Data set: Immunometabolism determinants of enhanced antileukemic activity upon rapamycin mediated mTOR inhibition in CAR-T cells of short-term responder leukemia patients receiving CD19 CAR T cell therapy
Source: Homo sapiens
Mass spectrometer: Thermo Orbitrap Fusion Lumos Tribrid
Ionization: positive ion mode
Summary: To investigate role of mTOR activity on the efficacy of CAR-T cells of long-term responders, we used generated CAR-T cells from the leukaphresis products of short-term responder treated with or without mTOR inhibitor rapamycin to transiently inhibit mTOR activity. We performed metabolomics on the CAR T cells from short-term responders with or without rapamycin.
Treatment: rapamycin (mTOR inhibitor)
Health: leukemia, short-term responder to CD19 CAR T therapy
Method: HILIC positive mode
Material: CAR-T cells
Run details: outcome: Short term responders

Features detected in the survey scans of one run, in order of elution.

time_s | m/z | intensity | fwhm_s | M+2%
870 | 327.0082 | 2.3e5 | 116 | -
871 | 218.0338 | 1.9e5 | 87 | -
871 | 185.0214 | 1.7e5 | 109 | -
872 | 154.9903 | 1.3e5 | 84 | -
872 | 102.1277 | 4.7e5 | 4 | -
873 | 130.1591 | 3.6e5 | 27 | -
873 | 199.0391 | 3.5e5 | 107 | -
873 | 98.9752 | 3.2e5 | 4 | -
873 | 124.0869 | 2.6e5 | 2 | -
874 | 196.1262 | 1.1e5 | 89 | -
877 | 123.0553 | 1.9e5 | 82 | -
878 | 98.9752 | 3.5e5 | 21 | -
878 | 313.9637 | 3.2e5 | 71 | -
879 | 223.1178 | 1.9e5 | 90 | -
880 | 180.9786 | 1.1e6 | 109 | -
880 | 106.0863 | 5.1e5 | 5 | -
880 | 305.9671 | 2.9e5 | 81 | -
880 | 239.1491 | 2.0e5 | 118 | -
880 | 278.9541 | 1.9e5 | 79 | -
880 | 195.1228 | 1.2e6 | 140 | -
880 | 97.9913 | 3.8e5 | 4 | -
880 | 240.1444 | 1.8e5 | 76 | -
881 | 104.9923 | 5.5e5 | 25 | -
881 | 199.9990 | 3.1e5 | 48 | -
881 | 338.9675 | 2.8e5 | 67 | -
881 | 329.0053 | 2.2e5 | 144 | -
882 | 280.9543 | 1.9e5 | 122 | -
883 | 198.9894 | 1.9e5 | 72 | -
884 | 97.9913 | 4.0e5 | 5 | -
884 | 149.0598 | 1.6e5 | 88 | -
885 | 154.0050 | 2.7e5 | 116 | -
885 | 182.0319 | 4.3e5 | 116 | -
885 | 288.2536 | 3.5e5 | 43 | -
885 | 124.0868 | 2.3e5 | 2 | -
885 | 186.9953 | 1.9e5 | 50 | -
885 | 158.9964 | 1.7e5 | 74 | -
886 | 179.0354 | 8.9e5 | 88 | -
886 | 125.1073 | 6.6e5 | 24 | -
886 | 181.0329 | 3.8e5 | 91 | -
886 | 315.9640 | 2.1e5 | 71 | -
